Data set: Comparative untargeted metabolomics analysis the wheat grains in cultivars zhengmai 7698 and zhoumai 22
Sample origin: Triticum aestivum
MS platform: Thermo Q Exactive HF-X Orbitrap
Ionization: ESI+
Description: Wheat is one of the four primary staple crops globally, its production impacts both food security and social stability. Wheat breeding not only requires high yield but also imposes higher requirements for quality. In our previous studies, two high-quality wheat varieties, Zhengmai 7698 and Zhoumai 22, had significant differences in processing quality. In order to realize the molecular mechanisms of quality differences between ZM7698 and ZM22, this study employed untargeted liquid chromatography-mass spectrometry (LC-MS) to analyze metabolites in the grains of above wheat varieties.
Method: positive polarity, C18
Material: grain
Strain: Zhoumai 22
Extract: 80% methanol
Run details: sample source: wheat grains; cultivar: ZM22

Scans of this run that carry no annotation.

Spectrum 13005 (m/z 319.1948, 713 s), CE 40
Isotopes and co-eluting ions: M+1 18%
x=56.966 y=2283, x=71.953 y=559, x=84.960 y=3269, x=110.975 y=910, x=132.929 y=1658, x=158.928 y=528, x=160.924 y=2568, x=178.935 y=1208, x=188.918 y=1635, x=206.929 y=3240, x=215.766 y=1633, x=218.869 y=590, x=220.884 y=543, x=224.940 y=2190, x=232.928 y=513, x=240.870 y=503, x=258.881 y=767, x=260.113 y=508, x=276.864 y=634, x=290.916 y=715, x=294.873 y=461, x=319.194 y=10000

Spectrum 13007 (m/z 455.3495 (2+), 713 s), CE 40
x=67.055 y=1595, x=69.071 y=1381, x=81.070 y=2162, x=84.960 y=2397, x=95.086 y=1564, x=136.931 y=2417, x=154.942 y=2196, x=158.928 y=1956, x=172.953 y=1527, x=213.849 y=7817, x=232.928 y=4143, x=293.178 y=2167, x=300.953 y=1997, x=309.088 y=1904, x=311.189 y=4241, x=319.194 y=10000, x=329.200 y=2083, x=337.205 y=7622, x=337.275 y=1906, x=338.208 y=1698, x=473.197 y=3062, x=599.502 y=1851

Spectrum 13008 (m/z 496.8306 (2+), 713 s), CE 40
x=84.960 y=2173, x=104.108 y=1042, x=158.928 y=3193, x=176.939 y=805, x=184.074 y=1429, x=186.923 y=2869, x=188.919 y=1116, x=204.934 y=1519, x=206.930 y=1323, x=214.311 y=2886, x=214.918 y=5020, x=222.900 y=1186, x=232.928 y=10000, x=250.939 y=4377, x=336.887 y=1093, x=350.895 y=1075, x=352.858 y=1752, x=370.868 y=2252, x=457.222 y=1143, x=464.805 y=1501, x=473.689 y=1147, x=482.816 y=2815

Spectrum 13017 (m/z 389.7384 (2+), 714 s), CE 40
x=55.055 y=4719, x=57.071 y=2388, x=58.961 y=1660, x=69.071 y=5938, x=83.086 y=2639, x=84.960 y=10000, x=97.101 y=3164, x=136.931 y=4800, x=154.942 y=5640, x=158.928 y=3337, x=172.953 y=2571, x=186.924 y=2454, x=204.934 y=2156, x=210.969 y=3391, x=214.918 y=2500, x=216.964 y=6250, x=216.991 y=4573, x=232.928 y=7583, x=250.938 y=3049, x=300.952 y=2993, x=321.227 y=2107, x=473.198 y=3555

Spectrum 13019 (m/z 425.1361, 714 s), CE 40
x=56.966 y=520, x=84.960 y=3628, x=90.977 y=847, x=158.928 y=6089, x=176.938 y=1384, x=186.923 y=1847, x=204.933 y=1439, x=214.918 y=2681, x=220.934 y=435, x=222.945 y=387, x=232.928 y=10000, x=246.945 y=732, x=250.939 y=5049, x=264.955 y=484, x=280.840 y=383, x=280.872 y=366, x=288.922 y=720, x=300.979 y=1008, x=378.858 y=1378, x=392.874 y=379, x=396.854 y=452, x=425.137 y=3577

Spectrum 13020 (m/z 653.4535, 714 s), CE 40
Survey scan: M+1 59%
x=54.996 y=1092, x=58.040 y=1129, x=84.960 y=1362, x=90.874 y=1227, x=112.855 y=1226, x=214.134 y=8682, x=214.160 y=10000, x=232.928 y=2006, x=300.946 y=2406, x=300.986 y=2155, x=345.656 y=1185, x=592.979 y=1364

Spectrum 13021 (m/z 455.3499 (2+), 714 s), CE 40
x=67.055 y=1711, x=81.070 y=2576, x=84.960 y=1866, x=95.086 y=1783, x=136.931 y=2321, x=154.942 y=2581, x=158.928 y=1366, x=172.953 y=1552, x=188.920 y=1555, x=214.134 y=2688, x=214.918 y=1351, x=232.929 y=3081, x=293.179 y=1764, x=309.089 y=1737, x=311.189 y=4011, x=319.194 y=10000, x=329.199 y=1772, x=337.205 y=6543, x=337.275 y=1498, x=473.126 y=1289, x=473.198 y=3513, x=599.501 y=1650

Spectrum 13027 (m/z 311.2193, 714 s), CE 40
x=84.960 y=1824, x=132.903 y=449, x=158.927 y=668, x=162.878 y=519, x=172.861 y=630, x=179.880 y=659, x=180.888 y=1216, x=190.873 y=2549, x=197.891 y=928, x=208.883 y=8862, x=222.900 y=483, x=226.894 y=6733, x=232.928 y=918, x=236.878 y=2147, x=240.909 y=544, x=246.861 y=617, x=254.889 y=1466, x=264.873 y=10000, x=265.874 y=588, x=278.889 y=1152, x=282.883 y=3364, x=311.219 y=7983

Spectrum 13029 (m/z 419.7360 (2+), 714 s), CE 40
x=62.453 y=659, x=62.456 y=652, x=71.086 y=692, x=84.960 y=2681, x=98.976 y=1920, x=110.975 y=865, x=128.986 y=594, x=158.928 y=1157, x=213.386 y=3313, x=213.413 y=6421, x=214.918 y=1032, x=226.604 y=1892, x=232.928 y=2500, x=235.608 y=777, x=250.940 y=787, x=283.194 y=750, x=300.938 y=696, x=300.980 y=1802, x=396.734 y=10000, x=397.238 y=2881, x=405.739 y=746, x=419.734 y=2283

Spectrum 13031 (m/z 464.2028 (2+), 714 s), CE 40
x=67.055 y=3772, x=81.070 y=3539, x=84.960 y=3638, x=86.097 y=9021, x=95.086 y=4040, x=125.000 y=3003, x=158.928 y=4724, x=188.919 y=3181, x=206.930 y=3665, x=214.918 y=3370, x=215.164 y=5853, x=232.929 y=8501, x=250.939 y=2995, x=310.916 y=6275, x=313.206 y=2970, x=336.887 y=3195, x=369.990 y=3337, x=425.153 y=7484, x=440.740 y=3777, x=443.163 y=10000, x=502.329 y=9770, x=575.505 y=3758

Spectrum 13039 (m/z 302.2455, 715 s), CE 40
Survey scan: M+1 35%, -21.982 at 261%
x=55.055 y=303, x=56.943 y=272, x=84.960 y=2374, x=92.950 y=263, x=158.928 y=395, x=164.107 y=726, x=182.891 y=266, x=200.852 y=320, x=217.925 y=349, x=217.952 y=581, x=220.169 y=545, x=234.860 y=247, x=246.857 y=403, x=256.842 y=510, x=256.892 y=540, x=260.934 y=745, x=270.918 y=320, x=274.853 y=1182, x=274.904 y=422, x=288.928 y=1611, x=288.963 y=251, x=302.246 y=10000

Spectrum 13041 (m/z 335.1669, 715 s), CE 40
x=84.960 y=5605, x=158.928 y=3152, x=160.924 y=1055, x=174.901 y=2428, x=176.939 y=1136, x=186.923 y=1162, x=188.919 y=1143, x=192.912 y=1310, x=204.933 y=1129, x=206.929 y=1871, x=213.975 y=5928, x=214.919 y=986, x=224.940 y=1470, x=232.929 y=3955, x=250.939 y=1964, x=292.836 y=1202, x=300.970 y=1655, x=310.847 y=930, x=320.831 y=2185, x=320.905 y=1388, x=321.228 y=2314, x=335.166 y=10000

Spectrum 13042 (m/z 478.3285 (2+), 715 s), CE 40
x=71.074 y=603, x=84.960 y=484, x=86.097 y=3965, x=125.000 y=1224, x=158.928 y=529, x=163.016 y=1796, x=184.073 y=621, x=186.923 y=609, x=204.934 y=400, x=214.918 y=605, x=215.242 y=753, x=232.928 y=1472, x=236.921 y=634, x=250.938 y=508, x=300.084 y=540, x=309.089 y=617, x=319.194 y=580, x=337.204 y=376, x=366.877 y=398, x=419.255 y=445, x=456.217 y=6567, x=478.329 y=10000

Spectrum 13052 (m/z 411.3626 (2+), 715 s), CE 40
x=69.070 y=1874, x=84.960 y=5298, x=86.097 y=2053, x=97.065 y=5190, x=109.065 y=4351, x=158.928 y=5337, x=186.923 y=3376, x=204.934 y=1705, x=214.551 y=3398, x=214.918 y=3040, x=232.928 y=10000, x=250.940 y=4399, x=280.839 y=1671, x=300.958 y=1719, x=319.195 y=5322, x=337.206 y=3633, x=364.883 y=3157, x=378.858 y=1477, x=382.834 y=3464, x=382.895 y=1526, x=411.364 y=8408, x=502.328 y=2627

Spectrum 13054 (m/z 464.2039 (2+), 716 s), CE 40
x=67.055 y=3281, x=81.071 y=3718, x=84.960 y=4772, x=86.097 y=8230, x=95.086 y=3526, x=158.928 y=6032, x=188.919 y=4670, x=206.929 y=6528, x=214.917 y=3771, x=216.531 y=6094, x=232.929 y=9115, x=250.939 y=4634, x=310.917 y=6415, x=319.193 y=4092, x=336.887 y=4901, x=369.990 y=4039, x=425.152 y=7717, x=440.739 y=4873, x=443.162 y=10000, x=502.330 y=9087, x=503.332 y=3357, x=575.501 y=3391

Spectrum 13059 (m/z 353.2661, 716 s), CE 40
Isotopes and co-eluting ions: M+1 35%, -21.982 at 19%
x=56.966 y=2289, x=71.953 y=450, x=84.960 y=3474, x=90.977 y=678, x=131.086 y=525, x=158.928 y=1262, x=160.924 y=457, x=162.920 y=407, x=176.939 y=501, x=186.924 y=394, x=188.919 y=506, x=204.934 y=706, x=206.929 y=880, x=224.940 y=419, x=232.928 y=1229, x=250.938 y=603, x=300.946 y=787, x=321.210 y=5483, x=322.213 y=527, x=339.220 y=10000, x=340.223 y=995, x=353.269 y=8901

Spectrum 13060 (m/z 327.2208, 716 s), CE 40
x=56.966 y=2489, x=71.952 y=431, x=84.960 y=1803, x=132.903 y=393, x=158.928 y=662, x=174.901 y=574, x=192.911 y=408, x=204.934 y=353, x=232.928 y=1104, x=236.883 y=434, x=248.899 y=787, x=250.940 y=435, x=254.893 y=444, x=295.195 y=2036, x=298.883 y=719, x=300.981 y=296, x=312.898 y=1272, x=313.205 y=10000, x=314.209 y=1013, x=317.178 y=398, x=319.193 y=393, x=327.221 y=945

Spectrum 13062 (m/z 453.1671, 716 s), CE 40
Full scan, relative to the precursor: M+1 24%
x=55.033 y=332, x=56.966 y=394, x=58.961 y=441, x=81.887 y=363, x=84.960 y=2307, x=136.920 y=376, x=158.928 y=1809, x=160.924 y=634, x=164.918 y=417, x=176.939 y=443, x=186.924 y=786, x=188.919 y=845, x=204.934 y=515, x=206.931 y=1136, x=214.918 y=719, x=232.928 y=2678, x=250.939 y=891, x=300.974 y=1509, x=324.958 y=457, x=332.723 y=412, x=340.878 y=447, x=453.167 y=10000

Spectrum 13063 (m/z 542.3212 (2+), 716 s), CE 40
x=84.960 y=1348, x=86.097 y=1818, x=104.107 y=8979, x=146.982 y=2922, x=158.929 y=1648, x=186.923 y=1547, x=204.934 y=962, x=213.542 y=942, x=213.583 y=2766, x=213.620 y=881, x=214.918 y=3252, x=221.685 y=839, x=232.929 y=5830, x=250.939 y=2610, x=282.907 y=1282, x=300.971 y=1138, x=337.273 y=1252, x=362.887 y=859, x=474.833 y=2852, x=483.250 y=6016, x=492.844 y=1970, x=542.322 y=10000

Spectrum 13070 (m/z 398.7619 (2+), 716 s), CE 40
x=56.966 y=1407, x=71.074 y=621, x=84.960 y=1066, x=86.097 y=4431, x=125.000 y=1410, x=163.016 y=1711, x=214.918 y=896, x=214.943 y=1554, x=232.929 y=1533, x=250.939 y=718, x=313.207 y=1154, x=319.195 y=10000, x=320.196 y=1586, x=337.205 y=7754, x=338.208 y=878, x=351.221 y=987, x=352.856 y=828, x=366.231 y=1194, x=370.868 y=718, x=419.258 y=611, x=478.329 y=7954, x=479.333 y=1919

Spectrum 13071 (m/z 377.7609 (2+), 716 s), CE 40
x=56.966 y=816, x=84.960 y=2067, x=97.029 y=573, x=98.976 y=844, x=158.928 y=2267, x=158.997 y=637, x=176.938 y=620, x=186.923 y=1094, x=204.933 y=778, x=214.918 y=1133, x=215.921 y=781, x=216.828 y=1018, x=232.929 y=3816, x=233.932 y=2080, x=250.939 y=1632, x=251.943 y=1048, x=283.194 y=878, x=336.220 y=544, x=363.889 y=999, x=377.761 y=10000, x=381.899 y=681, x=398.274 y=420

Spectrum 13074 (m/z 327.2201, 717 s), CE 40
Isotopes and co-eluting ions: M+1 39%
x=56.966 y=2698, x=71.952 y=630, x=84.960 y=2512, x=132.903 y=422, x=158.928 y=640, x=174.901 y=605, x=192.911 y=512, x=214.917 y=363, x=232.928 y=1218, x=248.900 y=963, x=250.940 y=536, x=254.892 y=506, x=266.912 y=540, x=268.910 y=569, x=280.872 y=346, x=295.195 y=1937, x=298.883 y=912, x=300.963 y=357, x=312.898 y=1208, x=313.205 y=10000, x=314.209 y=821, x=327.222 y=1047

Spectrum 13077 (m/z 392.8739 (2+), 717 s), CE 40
x=84.960 y=2766, x=102.971 y=205, x=158.928 y=4072, x=176.939 y=998, x=186.923 y=1993, x=204.934 y=1420, x=214.918 y=3030, x=215.940 y=765, x=222.945 y=327, x=232.928 y=10000, x=233.933 y=214, x=246.944 y=763, x=250.939 y=4663, x=255.944 y=349, x=264.955 y=441, x=346.908 y=229, x=377.760 y=424, x=378.858 y=726

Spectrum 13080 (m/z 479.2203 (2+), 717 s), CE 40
x=84.960 y=1283, x=86.097 y=1032, x=136.932 y=707, x=158.928 y=1558, x=186.923 y=1055, x=192.889 y=788, x=204.934 y=640, x=213.962 y=1626, x=214.918 y=1212, x=232.928 y=2783, x=236.921 y=1445, x=250.938 y=1166, x=300.084 y=742, x=309.090 y=1208, x=319.195 y=1232, x=337.205 y=726, x=366.879 y=770, x=384.890 y=712, x=456.217 y=10000, x=456.719 y=4536, x=457.222 y=963, x=473.130 y=667

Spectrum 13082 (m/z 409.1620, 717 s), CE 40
x=84.960 y=4114, x=158.928 y=5933, x=174.900 y=397, x=176.938 y=1327, x=186.923 y=2280, x=192.912 y=335, x=204.934 y=1836, x=214.918 y=3157, x=222.945 y=407, x=232.928 y=10000, x=246.944 y=753, x=248.900 y=602, x=250.939 y=4004, x=264.868 y=347, x=264.955 y=411, x=319.195 y=502, x=344.875 y=824, x=362.886 y=4363, x=376.902 y=359, x=380.898 y=2396, x=394.909 y=370, x=409.162 y=5454

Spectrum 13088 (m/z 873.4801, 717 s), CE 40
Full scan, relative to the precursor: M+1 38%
x=85.054 y=1871, x=136.931 y=6807, x=154.942 y=8550, x=172.952 y=6060, x=298.985 y=4978, x=300.944 y=4641, x=300.982 y=5059, x=316.994 y=3132, x=319.193 y=3782, x=873.483 y=10000

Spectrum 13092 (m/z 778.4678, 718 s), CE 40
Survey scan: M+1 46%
x=59.037 y=1129, x=78.999 y=1321, x=88.108 y=1376, x=136.931 y=8833, x=154.941 y=7583, x=172.953 y=3745, x=192.957 y=1488, x=210.968 y=5649, x=228.979 y=2944, x=300.977 y=6377, x=319.194 y=3115, x=337.205 y=2094, x=455.187 y=4338, x=473.196 y=10000, x=588.362 y=1418, x=687.611 y=1866, x=738.321 y=1251, x=754.922 y=1467, x=769.676 y=1741, x=778.459 y=6030

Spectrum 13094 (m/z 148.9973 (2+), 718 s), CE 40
x=61.521 y=552, x=62.407 y=739, x=67.930 y=504, x=68.116 y=433, x=84.960 y=10000, x=111.433 y=549, x=111.751 y=418, x=114.371 y=498, x=161.354 y=456, x=164.396 y=457, x=214.701 y=3572, x=214.727 y=3188, x=261.626 y=472

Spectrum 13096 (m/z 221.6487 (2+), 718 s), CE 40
x=58.066 y=10000, x=70.981 y=357, x=74.061 y=446, x=84.960 y=2104, x=90.977 y=2355, x=96.081 y=396, x=114.918 y=554, x=132.929 y=2023, x=138.091 y=646, x=148.076 y=662, x=160.076 y=536, x=160.924 y=2087, x=161.012 y=416, x=174.900 y=715, x=178.934 y=1544, x=179.023 y=420, x=188.919 y=936, x=189.007 y=383, x=192.911 y=919, x=196.945 y=388, x=206.929 y=3145, x=224.940 y=2095

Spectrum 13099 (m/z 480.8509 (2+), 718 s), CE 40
x=84.960 y=2700, x=90.977 y=4968, x=158.928 y=3301, x=160.923 y=4722, x=186.923 y=2098, x=188.918 y=9517, x=206.929 y=10000, x=214.918 y=2979, x=217.635 y=5078, x=224.939 y=3967, x=232.928 y=7036, x=250.939 y=3130, x=282.905 y=4434, x=336.886 y=8335, x=350.893 y=8394, x=354.896 y=3738, x=412.865 y=3313, x=448.835 y=3384, x=449.147 y=3164, x=457.224 y=8545, x=457.726 y=4280, x=466.844 y=3542

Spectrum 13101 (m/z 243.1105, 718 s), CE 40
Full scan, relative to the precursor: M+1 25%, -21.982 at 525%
x=56.965 y=593, x=70.981 y=255, x=84.960 y=4766, x=88.953 y=606, x=102.971 y=341, x=164.945 y=423, x=166.961 y=385, x=182.956 y=889, x=182.997 y=817, x=196.902 y=282, x=196.972 y=1929, x=201.008 y=785, x=210.952 y=1271, x=210.989 y=363, x=214.983 y=1039, x=215.022 y=453, x=217.767 y=790, x=220.884 y=486, x=228.961 y=753, x=229.001 y=658, x=229.075 y=988, x=243.111 y=10000

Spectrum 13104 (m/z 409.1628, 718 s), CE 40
x=84.960 y=4282, x=158.928 y=6050, x=174.901 y=429, x=176.938 y=1388, x=186.923 y=2208, x=204.934 y=1499, x=214.918 y=2720, x=222.944 y=417, x=232.928 y=10000, x=246.944 y=804, x=248.901 y=464, x=250.939 y=4417, x=264.954 y=445, x=266.911 y=392, x=319.194 y=588, x=337.204 y=411, x=338.869 y=368, x=344.877 y=787, x=362.886 y=4409, x=376.902 y=418, x=380.897 y=2307, x=409.162 y=7480

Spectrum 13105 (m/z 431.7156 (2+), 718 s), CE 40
x=62.510 y=1254, x=84.960 y=2323, x=136.931 y=1384, x=154.942 y=1887, x=172.953 y=1011, x=192.891 y=1074, x=232.929 y=2013, x=300.935 y=978, x=300.976 y=2927, x=306.280 y=1035, x=319.195 y=2656, x=337.204 y=1631, x=350.238 y=1323, x=362.237 y=1365, x=408.711 y=10000, x=409.215 y=4126, x=422.709 y=1248, x=424.191 y=1981, x=431.714 y=4766, x=473.131 y=983, x=473.197 y=1705, x=709.446 y=1366

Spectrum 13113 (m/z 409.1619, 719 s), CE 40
x=84.960 y=3552, x=158.928 y=5913, x=174.900 y=484, x=176.938 y=1404, x=186.923 y=2103, x=204.934 y=1838, x=214.884 y=430, x=214.918 y=3726, x=232.928 y=10000, x=246.944 y=793, x=248.900 y=520, x=250.939 y=4426, x=264.868 y=349, x=264.954 y=425, x=300.958 y=375, x=319.195 y=533, x=337.205 y=417, x=344.875 y=762, x=362.886 y=4011, x=376.900 y=347, x=380.897 y=2617, x=409.162 y=8950

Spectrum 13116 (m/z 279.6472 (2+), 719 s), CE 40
x=84.960 y=4031, x=140.917 y=227, x=158.928 y=5767, x=176.938 y=1066, x=186.923 y=2490, x=204.934 y=1307, x=213.392 y=607, x=213.417 y=353, x=214.918 y=5747, x=215.921 y=315, x=232.928 y=10000, x=233.932 y=550, x=246.944 y=656, x=250.939 y=2966, x=251.942 y=216, x=279.647 y=258, x=300.952 y=225

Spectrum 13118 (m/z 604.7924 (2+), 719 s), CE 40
x=84.960 y=1012, x=104.107 y=1936, x=121.800 y=814, x=125.987 y=758, x=150.334 y=785, x=158.928 y=2483, x=186.923 y=2529, x=204.933 y=1222, x=214.918 y=5610, x=221.674 y=1545, x=221.695 y=1547, x=232.928 y=10000, x=250.939 y=3577, x=289.760 y=731, x=300.984 y=1508, x=344.878 y=962, x=362.885 y=2388, x=380.895 y=1338, x=474.833 y=5146, x=492.841 y=4280, x=510.849 y=1122

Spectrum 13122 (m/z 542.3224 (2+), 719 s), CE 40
x=84.960 y=641, x=86.097 y=2253, x=104.107 y=10000, x=146.982 y=3237, x=158.929 y=935, x=186.923 y=748, x=213.709 y=4207, x=213.735 y=1802, x=214.917 y=2045, x=232.929 y=2827, x=250.940 y=1259, x=282.906 y=703, x=300.965 y=1589, x=337.273 y=1179, x=362.884 y=700, x=380.898 y=596, x=412.865 y=551, x=474.834 y=1257, x=483.248 y=6240, x=492.845 y=1185, x=542.322 y=9463, x=1044.365 y=400

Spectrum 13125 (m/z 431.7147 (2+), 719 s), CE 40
x=62.428 y=1351, x=84.960 y=1901, x=122.464 y=698, x=136.931 y=981, x=154.942 y=1716, x=158.928 y=793, x=172.953 y=864, x=210.968 y=889, x=213.971 y=10000, x=214.919 y=741, x=226.953 y=709, x=232.929 y=1577, x=300.964 y=2610, x=319.195 y=1803, x=337.208 y=980, x=362.233 y=1049, x=408.712 y=9482, x=409.213 y=4226, x=417.719 y=835, x=422.708 y=916, x=424.192 y=1220, x=431.712 y=3665

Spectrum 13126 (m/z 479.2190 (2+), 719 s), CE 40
x=84.960 y=1865, x=86.097 y=788, x=136.931 y=997, x=158.927 y=2281, x=186.924 y=1431, x=204.933 y=1165, x=214.918 y=1720, x=216.311 y=4927, x=232.928 y=3987, x=236.921 y=2537, x=250.939 y=2139, x=254.931 y=797, x=300.943 y=917, x=300.980 y=992, x=309.088 y=1549, x=316.993 y=823, x=319.194 y=1335, x=366.834 y=804, x=366.880 y=1191, x=456.217 y=10000, x=456.717 y=3765, x=457.226 y=1053

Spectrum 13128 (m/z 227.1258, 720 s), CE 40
x=56.965 y=342, x=84.960 y=10000, x=90.977 y=3474, x=102.970 y=719, x=134.924 y=206, x=158.963 y=569, x=162.920 y=215, x=162.949 y=229, x=167.070 y=261, x=168.974 y=321, x=180.931 y=208, x=180.960 y=872, x=182.990 y=1212, x=194.937 y=279, x=194.974 y=555, x=212.947 y=2742, x=212.983 y=1241, x=213.003 y=765

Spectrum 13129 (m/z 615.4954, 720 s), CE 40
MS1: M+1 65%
x=136.066 y=1302, x=300.917 y=1148, x=300.974 y=4028, x=615.489 y=10000

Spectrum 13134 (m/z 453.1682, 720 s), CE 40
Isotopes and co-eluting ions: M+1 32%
x=84.960 y=751, x=94.952 y=295, x=146.885 y=272, x=158.928 y=1165, x=193.840 y=291, x=204.932 y=333, x=206.928 y=435, x=232.929 y=994, x=250.938 y=495, x=300.950 y=633, x=300.985 y=315, x=453.167 y=10000

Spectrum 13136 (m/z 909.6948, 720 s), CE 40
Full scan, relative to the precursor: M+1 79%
x=194.032 y=1143, x=215.885 y=10000, x=215.912 y=3313, x=300.938 y=1371, x=300.973 y=2893, x=490.069 y=1106, x=909.704 y=8174
